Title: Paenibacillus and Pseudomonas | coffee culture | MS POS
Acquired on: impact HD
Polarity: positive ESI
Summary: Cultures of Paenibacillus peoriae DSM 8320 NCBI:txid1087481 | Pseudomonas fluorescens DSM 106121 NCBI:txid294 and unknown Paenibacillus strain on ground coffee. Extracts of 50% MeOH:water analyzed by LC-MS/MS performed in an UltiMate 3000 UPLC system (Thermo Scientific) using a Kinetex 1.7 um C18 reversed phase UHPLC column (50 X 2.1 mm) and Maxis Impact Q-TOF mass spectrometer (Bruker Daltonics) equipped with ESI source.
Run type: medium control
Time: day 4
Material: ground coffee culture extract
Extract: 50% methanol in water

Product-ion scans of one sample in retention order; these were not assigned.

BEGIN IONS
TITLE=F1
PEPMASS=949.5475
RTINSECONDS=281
949.5472 100
947.5632 6
377.1697 5
320.1465 5
424.3107 4
903.5276 3
438.2885 3
311.2160 2
946.5800 2
909.5503 2
325.2007 2
516.3489 2
403.2597 2
439.2915 2
END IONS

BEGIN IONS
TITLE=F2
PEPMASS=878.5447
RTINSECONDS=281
878.5455 100
731.4722 6
732.4755 2
876.5245 2
311.2147 1
320.1473 1
733.4788 1
312.2217 1
425.3056 1
424.3091 1
86.0477 1
321.1492 1
END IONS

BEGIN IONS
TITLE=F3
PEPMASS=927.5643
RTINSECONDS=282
377.1697 100
927.5609 89
438.2882 64
325.1965 43
665.4265 33
576.3762 26
394.2603 21
267.1864 20
86.0473 18
295.1831 18
551.3796 17
477.3016 17
439.2924 16
495.3115 15
END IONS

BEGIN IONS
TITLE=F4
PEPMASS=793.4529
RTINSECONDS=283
793.4524 100
646.3798 21
647.3839 6
791.4668 4
337.2577 3
342.1291 2
648.3835 1
320.1419 1
568.3099 1
455.2177 1
275.1541 1
321.1454 1
247.1573 1
338.2595 1
END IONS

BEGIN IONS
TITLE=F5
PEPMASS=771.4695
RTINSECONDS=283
320.1451 100
339.2144 20
155.0468 17
86.0480 17
321.1482 17
223.0826 5
70.0129 5
452.3076 4
433.2362 3
END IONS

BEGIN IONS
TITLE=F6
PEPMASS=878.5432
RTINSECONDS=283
878.5449 100
876.4983 9
731.4745 5
732.4708 2
195.0607 2
120.0388 2
591.3696 1
875.5352 1
86.0494 1
733.4818 1
320.1448 1
311.2207 1
876.4232 1
325.1991 1
END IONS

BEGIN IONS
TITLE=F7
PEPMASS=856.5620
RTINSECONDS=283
311.2170 100
424.3087 81
320.1446 57
537.3978 25
312.2184 25
425.3145 18
86.0481 17
433.2365 11
321.1501 11
155.0453 11
198.1193 9
538.4041 8
227.1522 7
403.1884 7
END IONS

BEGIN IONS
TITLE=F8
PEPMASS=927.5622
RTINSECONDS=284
927.5608 100
377.1712 40
438.2894 24
325.1974 16
925.5141 16
267.1862 12
576.3756 10
378.1730 9
665.4319 7
551.3787 7
439.2947 6
394.2608 6
477.3007 5
490.2608 5
END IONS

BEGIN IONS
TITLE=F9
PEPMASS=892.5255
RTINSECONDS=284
892.5253 100
745.4504 7
746.4524 3
320.1436 1
325.1969 1
438.2874 1
747.4592 1
439.2926 1
321.1500 1
END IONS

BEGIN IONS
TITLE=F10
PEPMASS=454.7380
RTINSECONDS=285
381.1987 100
381.7009 41
454.7399 40
352.6867 38
120.0401 33
353.1884 17
382.2025 14
358.1936 11
329.6826 8
358.6967 7
332.1769 7
349.1691 6
121.0428 5
353.6899 4
END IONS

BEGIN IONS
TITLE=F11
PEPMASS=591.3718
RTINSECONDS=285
591.3713 100
478.2821 56
365.1902 16
479.2831 12
432.2743 5
292.2065 5
320.2400 4
195.0593 4
313.2574 4
480.2891 3
381.1982 3
86.0474 2
252.0976 2
366.1948 2
END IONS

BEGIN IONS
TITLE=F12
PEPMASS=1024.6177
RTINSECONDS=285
1024.6165 100
911.5278 2
670.3986 1
912.5334 1
759.4552 1
1021.5849 1
388.2148 1
1022.6161 1
438.2845 1
671.4080 1
589.3405 1
487.2871 1
END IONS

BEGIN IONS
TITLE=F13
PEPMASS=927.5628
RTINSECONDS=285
927.5609 100
438.2883 9
377.1706 8
925.5102 7
325.1969 6
576.3685 5
665.4246 5
320.1446 4
477.3033 3
814.4718 3
378.1753 3
267.1862 3
295.1877 3
551.3836 2
END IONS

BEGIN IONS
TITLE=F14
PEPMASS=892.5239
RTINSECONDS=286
892.5242 100
745.4517 8
746.4532 3
320.1451 1
325.1976 1
747.4573 1
438.2881 1
439.2915 1
321.1479 1
326.1999 1
END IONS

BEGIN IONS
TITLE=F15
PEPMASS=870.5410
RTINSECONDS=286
320.1448 100
438.2886 97
325.1969 89
439.2924 24
86.0480 23
551.3777 21
321.1481 18
326.2011 16
155.0470 13
433.2361 10
297.1999 10
552.3820 7
410.2919 5
440.2956 4
END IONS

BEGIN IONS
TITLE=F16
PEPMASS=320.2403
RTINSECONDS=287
320.2400 100
209.1379 10
91.0073 5
208.1398 5
318.2197 5
96.0440 4
86.0487 3
318.1407 3
238.0894 3
120.0437 3
105.0266 3
276.0850 3
262.1031 3
318.0942 3
END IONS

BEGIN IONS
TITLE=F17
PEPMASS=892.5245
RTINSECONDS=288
892.5249 100
745.4510 7
320.1444 3
746.4542 3
235.1199 2
461.3072 2
348.2143 1
574.3941 1
325.1964 1
352.2462 1
438.2882 1
321.1479 1
465.3379 1
295.1840 1
END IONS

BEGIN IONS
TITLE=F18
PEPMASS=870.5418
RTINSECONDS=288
320.1449 100
438.2890 95
325.1968 82
439.2912 25
86.0482 21
551.3783 19
321.1483 16
326.2008 15
155.0472 14
433.2358 10
297.1994 9
552.3817 7
410.2933 6
319.1614 5
END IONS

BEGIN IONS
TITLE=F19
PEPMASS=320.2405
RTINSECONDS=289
320.2398 100
209.1398 14
318.2197 11
208.1430 9
277.0623 6
318.1898 6
260.0630 5
166.0896 5
273.1132 4
295.1118 4
95.0038 4
275.0962 4
150.0581 4
161.0623 4
END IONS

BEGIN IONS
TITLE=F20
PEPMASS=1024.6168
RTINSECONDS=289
1024.6161 100
520.3369 13
542.3174 7
1021.5574 4
1022.6071 4
1020.5471 3
521.3358 3
543.3262 3
184.0450 3
477.3011 3
911.5331 3
576.3718 2
665.4202 2
778.5111 2
END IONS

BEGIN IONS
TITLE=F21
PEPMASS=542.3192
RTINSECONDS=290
483.2427 100
104.0627 26
484.2466 23
146.9459 19
542.3202 15
337.2589 12
86.0485 5
485.2495 4
END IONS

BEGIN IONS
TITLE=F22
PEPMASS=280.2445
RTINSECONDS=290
95.0392 100
109.0577 71
184.0434 62
81.0200 62
133.0630 42
119.0437 30
83.0364 29
121.0603 28
147.0812 28
104.0628 26
105.0257 24
93.0229 24
135.0782 24
67.0007 23
END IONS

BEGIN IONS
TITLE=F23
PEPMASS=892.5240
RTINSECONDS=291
892.5235 100
320.1447 8
745.4531 7
235.1195 4
461.3052 4
348.2130 3
746.4525 2
464.3080 2
462.2982 2
349.2026 2
351.2155 2
321.1484 2
542.3141 1
520.3351 1
END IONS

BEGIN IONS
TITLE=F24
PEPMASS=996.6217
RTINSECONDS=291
996.6193 100
542.3197 7
520.3374 5
465.2619 5
104.0626 4
394.2241 3
578.3555 3
583.3434 3
669.4047 3
927.5624 3
388.2116 3
483.2407 2
521.3401 2
543.3237 2
END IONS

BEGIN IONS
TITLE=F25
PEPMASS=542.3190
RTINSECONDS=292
483.2433 100
104.0628 28
146.9459 25
484.2468 23
337.2593 18
542.3189 17
320.2411 7
485.2490 7
86.0469 5
338.2621 4
END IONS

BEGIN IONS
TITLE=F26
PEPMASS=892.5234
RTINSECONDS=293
892.5240 100
320.1451 13
477.3026 10
461.3062 8
295.1845 8
182.0873 8
235.1196 7
348.2138 7
745.4489 7
576.3743 4
351.2134 3
746.4528 3
321.1493 3
574.3942 3
END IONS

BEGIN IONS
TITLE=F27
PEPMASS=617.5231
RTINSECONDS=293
320.2405 100
321.2436 20
318.2247 16
319.2282 4
540.0007 3
END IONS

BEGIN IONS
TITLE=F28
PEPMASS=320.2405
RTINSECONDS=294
320.2412 100
209.1387 83
318.2238 22
194.1134 9
210.1420 7
84.0331 4
277.2102 3
208.1317 2
END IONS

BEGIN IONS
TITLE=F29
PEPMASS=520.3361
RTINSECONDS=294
184.0432 100
104.0630 20
520.3367 13
313.2576 9
146.9458 7
185.0466 7
459.2409 6
124.9599 6
86.0483 6
END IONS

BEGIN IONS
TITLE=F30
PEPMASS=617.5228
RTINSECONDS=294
320.2404 100
318.2245 63
321.2437 22
319.2277 14
540.0032 10
END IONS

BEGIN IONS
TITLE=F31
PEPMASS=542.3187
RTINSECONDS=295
483.2429 100
146.9460 28
104.0632 28
484.2455 27
542.3203 19
337.2586 18
320.2418 11
195.0580 8
485.2545 5
359.2440 4
321.2430 3
430.2597 3
END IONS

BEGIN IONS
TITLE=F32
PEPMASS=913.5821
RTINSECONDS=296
913.5831 100
366.2655 9
479.3542 7
320.1432 4
253.1687 4
592.4444 4
480.3550 3
800.4971 3
182.0870 2
295.1891 2
478.3028 2
367.2641 2
911.5535 2
477.2968 1
END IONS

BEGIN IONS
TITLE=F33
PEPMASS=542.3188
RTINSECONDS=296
483.2435 100
484.2477 25
104.0626 25
146.9465 22
542.3203 17
337.2596 17
86.0479 6
318.2238 6
485.2491 6
195.0598 6
320.2421 5
END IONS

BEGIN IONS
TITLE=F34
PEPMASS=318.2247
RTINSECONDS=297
318.2252 100
316.2119 1
184.0411 1
316.2825 1
221.1153 1
105.0251 1
160.0432 1
149.0920 1
315.7177 1
169.0909 1
229.0623 1
177.0948 1
END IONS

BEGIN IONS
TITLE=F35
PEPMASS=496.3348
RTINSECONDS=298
184.0432 100
104.0629 20
496.3352 15
124.9600 6
185.0464 6
313.2578 5
86.0482 4
478.3240 4
END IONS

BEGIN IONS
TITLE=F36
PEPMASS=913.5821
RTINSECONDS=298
913.5826 100
479.3521 9
366.2634 8
320.1436 5
800.4927 3
253.1705 3
592.4426 3
518.3134 3
480.3581 2
367.2667 2
496.3307 2
295.1841 1
801.4984 1
321.1485 1
END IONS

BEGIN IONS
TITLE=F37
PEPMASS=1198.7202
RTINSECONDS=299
1198.7227 100
518.3169 7
496.3362 6
1195.6898 5
1194.6965 5
1196.6926 4
666.4291 2
519.3232 2
667.4266 2
577.3735 1
665.4190 1
459.2421 1
520.3317 1
779.5043 1
END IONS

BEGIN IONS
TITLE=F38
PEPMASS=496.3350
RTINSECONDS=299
184.0431 100
104.0628 23
496.3349 14
124.9599 7
185.0465 7
86.0480 5
313.2576 5
478.3230 4
258.0883 3
END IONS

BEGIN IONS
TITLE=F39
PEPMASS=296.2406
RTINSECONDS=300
183.1077 100
95.0392 60
153.0926 56
81.0204 42
135.0776 41
109.0577 38
141.0910 36
121.0601 31
169.0898 31
93.0228 31
251.2151 29
169.1255 29
97.0191 20
107.0422 20
END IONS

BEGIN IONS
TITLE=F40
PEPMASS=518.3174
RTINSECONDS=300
459.2412 100
184.0429 84
104.0630 39
460.2448 26
313.2584 22
146.9456 22
518.3196 13
86.0480 7
124.9592 4
185.0474 4
314.2610 4
END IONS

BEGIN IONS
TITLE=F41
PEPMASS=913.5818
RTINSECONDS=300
913.5818 100
800.4956 3
479.3550 2
366.2664 2
320.1467 1
478.3104 1
496.3344 1
318.2262 1
801.4971 1
295.1813 1
518.3142 1
253.1697 1
296.1868 1
433.2352 1
END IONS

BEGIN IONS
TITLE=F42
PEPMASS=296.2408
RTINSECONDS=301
153.0923 100
135.0788 42
109.0578 27
93.0233 26
107.0418 26
121.0601 22
81.0204 22
83.0366 21
95.0390 18
97.0191 17
79.0039 13
251.2138 12
183.1082 12
111.0372 12
END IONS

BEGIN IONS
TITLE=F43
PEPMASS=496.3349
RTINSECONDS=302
184.0430 100
104.0625 18
496.3362 12
124.9601 6
185.0468 6
86.0483 6
313.2566 4
END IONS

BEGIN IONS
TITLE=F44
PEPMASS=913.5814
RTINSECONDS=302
913.5823 100
800.4911 4
479.3506 3
366.2628 3
496.3317 3
801.5007 2
320.1470 2
195.0605 2
182.0890 2
295.1848 2
184.0448 1
592.4371 1
478.3004 1
367.2677 1
END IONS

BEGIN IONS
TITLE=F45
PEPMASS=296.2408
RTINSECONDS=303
153.0925 100
95.0389 87
121.0600 82
135.0796 81
107.0418 72
81.0203 56
109.0575 50
93.0234 48
169.0899 40
183.1086 40
279.2139 35
79.0039 34
167.1118 34
251.2138 32
END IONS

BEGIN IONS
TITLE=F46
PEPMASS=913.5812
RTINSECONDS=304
913.5829 100
366.2642 9
496.3322 6
479.3549 4
800.4963 4
253.1649 4
592.4440 4
318.2250 3
320.1469 3
433.2444 3
518.3274 3
195.0567 2
544.3380 2
801.5012 2
END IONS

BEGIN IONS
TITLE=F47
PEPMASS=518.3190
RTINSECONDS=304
184.0429 100
104.0625 21
459.2421 12
124.9591 6
86.0482 5
313.2558 5
460.2451 4
504.3368 4
146.9456 4
END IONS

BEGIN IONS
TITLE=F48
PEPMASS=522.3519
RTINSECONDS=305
184.0432 100
104.0628 21
522.3516 17
185.0465 6
124.9597 6
86.0477 4
339.2753 4
504.3400 4
258.0890 3
END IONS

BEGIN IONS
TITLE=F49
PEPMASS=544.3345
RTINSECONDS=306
485.2582 100
104.0625 27
486.2612 27
146.9461 18
339.2751 18
544.3348 14
86.0480 5
461.2003 5
487.2659 4
340.2783 3
END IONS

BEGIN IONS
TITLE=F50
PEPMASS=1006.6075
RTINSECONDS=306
1006.6052 100
522.3497 4
544.3350 3
893.5148 2
545.3346 1
894.5231 1
523.3583 1
377.1719 1
1004.5967 1
518.3204 1
519.3489 1
1003.6335 1
320.1429 1
496.3423 1
END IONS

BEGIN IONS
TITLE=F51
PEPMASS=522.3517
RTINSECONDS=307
184.0428 100
104.0625 23
522.3516 14
185.0459 6
124.9601 6
86.0484 4
339.2743 3
END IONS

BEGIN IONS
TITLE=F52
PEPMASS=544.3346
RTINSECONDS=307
485.2586 100
146.9451 27
486.2600 23
104.0630 23
461.1956 21
339.2755 20
544.3331 16
318.2235 9
487.2623 5
340.2782 5
266.1142 4
195.0600 3
END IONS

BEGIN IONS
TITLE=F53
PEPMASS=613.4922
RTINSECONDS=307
318.2244 100
195.0590 37
319.2285 21
196.0607 3
END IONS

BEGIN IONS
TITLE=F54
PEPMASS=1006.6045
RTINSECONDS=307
1006.6057 100
1004.6328 8
544.3407 6
522.3531 6
320.1412 5
518.3249 5
1003.5960 4
1004.5621 4
318.2307 4
1004.5128 4
388.2426 3
461.1963 3
571.3276 3
86.0469 3
END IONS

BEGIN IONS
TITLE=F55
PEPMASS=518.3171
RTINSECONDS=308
184.0432 100
104.0628 31
459.2409 26
473.1920 13
460.2465 7
124.9604 6
313.2580 5
185.0465 5
86.0476 4
518.3146 4
146.9458 4
318.2225 4
474.1951 4
339.2772 3
END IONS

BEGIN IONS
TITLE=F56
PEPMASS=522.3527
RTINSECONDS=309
184.0435 100
104.0625 17
522.3522 14
185.0466 7
124.9593 7
86.0480 4
END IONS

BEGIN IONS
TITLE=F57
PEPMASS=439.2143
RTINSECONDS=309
439.2147 100
176.9612 33
320.2403 11
134.9657 4
160.0441 4
195.0593 4
337.1885 4
231.0759 3
166.0520 3
437.3065 3
97.0192 3
437.1920 3
154.9720 3
339.2732 2
END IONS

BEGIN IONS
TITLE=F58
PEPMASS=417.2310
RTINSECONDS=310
154.9760 100
98.9381 38
263.2159 25
81.0197 16
109.0569 16
95.0391 16
123.0763 13
195.0607 11
93.0232 10
245.2032 10
135.0793 8
133.0636 8
161.1006 8
147.0789 7
END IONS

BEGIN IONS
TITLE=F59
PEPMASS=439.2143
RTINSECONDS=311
439.2162 100
176.9605 43
195.0599 12
437.1980 9
339.2758 9
340.2866 5
135.0775 4
140.0321 4
107.0424 4
320.2428 4
121.0602 4
309.1541 3
120.0395 3
142.9109 3
END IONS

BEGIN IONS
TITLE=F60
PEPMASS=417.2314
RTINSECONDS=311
154.9753 100
263.2155 30
95.0385 28
98.9388 27
109.0561 21
245.2034 18
195.0596 17
81.0193 16
147.0797 14
133.0626 13
415.2161 10
123.0779 9
161.1032 9
151.1132 7
END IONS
